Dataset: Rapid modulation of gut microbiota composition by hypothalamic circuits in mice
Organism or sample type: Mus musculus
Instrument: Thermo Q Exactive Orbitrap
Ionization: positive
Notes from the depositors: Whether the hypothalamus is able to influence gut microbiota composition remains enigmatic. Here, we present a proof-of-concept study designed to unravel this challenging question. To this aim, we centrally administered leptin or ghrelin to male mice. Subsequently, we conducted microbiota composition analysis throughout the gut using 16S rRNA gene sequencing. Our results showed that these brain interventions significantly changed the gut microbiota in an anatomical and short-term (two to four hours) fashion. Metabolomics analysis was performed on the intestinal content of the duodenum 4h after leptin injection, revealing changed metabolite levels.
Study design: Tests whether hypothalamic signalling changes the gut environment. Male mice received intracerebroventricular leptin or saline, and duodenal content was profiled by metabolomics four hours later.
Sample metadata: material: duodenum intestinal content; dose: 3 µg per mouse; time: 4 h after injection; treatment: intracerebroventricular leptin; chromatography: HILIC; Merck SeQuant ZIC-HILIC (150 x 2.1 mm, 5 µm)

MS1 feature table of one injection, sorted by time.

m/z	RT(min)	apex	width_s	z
118.086	6.09	7.6e5	88	-
408.310	6.09	5.0e5	13	1
79.029	6.09	4.5e5	340	-
182.985	6.09	3.1e5	16	-
373.207	6.09	2.6e5	13	-
71.086	6.09	2.6e5	13	-
654.381	6.09	2.3e5	16	-
322.176	6.09	1.3e5	10	-
141.113	6.09	1.2e5	16	-
124.087	6.09	1.1e5	13	-
355.262	6.09	1.1e5	10	-
124.076	6.09	9.5e4	16	-
643.274	6.09	9.3e4	13	-
329.181	6.09	9.2e4	16	-
718.537	6.09	9.2e4	20	-
647.337	6.09	9.0e4	13	-
112.112	6.09	8.1e4	20	-
300.216	6.09	7.8e4	23	-
484.276	6.09	7.5e4	13	-
377.145	6.09	7.5e4	10	-
194.117	6.09	6.7e4	29	-
145.108	6.09	5.8e4	33	-
426.321	6.09	5.8e4	13	-
184.985	6.09	4.7e4	26	-
130.061	6.09	4.7e4	23	-
691.510	6.09	3.9e4	16	-
318.300	6.09	3.6e4	42	-
359.192	6.09	3.4e4	20	-
97.040	6.09	3.2e4	72	-
214.144	6.09	3.2e4	23	-
162.112	6.09	3.0e4	36	-
195.088	6.09	2.8e4	72	-
74.096	6.15	8.6e5	33	-
386.290	6.15	7.2e5	16	1
645.302	6.15	4.9e5	13	-
72.081	6.15	3.0e5	72	-
458.347	6.15	2.5e5	13	1
410.290	6.15	2.4e5	16	1
145.133	6.15	1.5e5	23	-
343.197	6.15	1.4e5	16	-
555.313	6.15	1.4e5	13	-
550.351	6.15	1.2e5	23	-
233.128	6.15	1.1e5	20	-
205.082	6.15	1.0e5	13	-
302.232	6.15	9.7e4	16	-
388.269	6.15	8.8e4	13	-
144.102	6.15	7.9e4	36	-
640.367	6.15	7.8e4	10	-
123.085	6.15	5.5e4	23	-
100.112	6.15	5.2e4	29	-
151.096	6.15	4.9e4	33	-
97.076	6.15	4.5e4	29	-
105.953	6.15	4.1e4	29	-
663.333	6.15	4.1e4	23	-
428.250	6.15	3.9e4	23	-
89.507	6.15	3.6e4	49	-
224.011	6.15	3.4e4	49	-
484.363	6.15	3.2e4	13	-
158.154	6.20	2.4e5	20	-
312.216	6.20	1.9e5	20	-
638.387	6.20	1.4e5	13	-
370.258	6.20	1.2e5	20	-
574.313	6.20	9.8e4	20	1
83.079	6.20	9.1e4	26	-
95.063	6.20	4.5e4	23	-
126.091	6.20	3.4e4	62	-
384.274	6.25	1.1e6	16	1
761.302	6.25	5.7e5	16	1
328.320	6.25	5.1e5	56	1
478.316	6.25	2.5e5	13	-
661.321	6.25	1.3e5	23	-
298.201	6.25	1.1e5	13	-
250.143	6.25	8.3e4	13	-
824.579	6.25	7.8e4	13	1
383.229	6.25	7.0e4	20	-
299.139	6.25	5.4e4	13	-
444.368	6.25	5.3e4	20	-
136.112	6.25	2.8e4	16	-
142.123	6.31	1.6e6	13	1
130.159	6.31	1.3e6	23	-
83.058	6.31	7.3e5	53	-
382.258	6.31	1.5e5	13	-
246.108	6.31	1.2e5	13	-
544.311	6.31	7.7e4	20	-
372.274	6.31	6.2e4	13	-
125.107	6.31	4.5e4	26	-
115.050	6.31	3.2e4	40	-
230.175	6.36	6.1e5	13	-
286.201	6.36	5.5e5	13	-
200.164	6.36	5.5e5	16	1
476.300	6.36	3.6e5	10	-
67.042	6.36	3.3e5	49	-
350.207	6.36	2.3e5	16	-
213.123	6.36	1.9e5	20	-
81.047	6.36	1.4e5	39	-
172.133	6.36	1.3e5	23	-
84.044	6.36	7.9e4	20	-
180.102	6.36	7.0e4	16	-
216.102	6.36	6.0e4	16	-
414.234	6.36	4.8e4	23	-
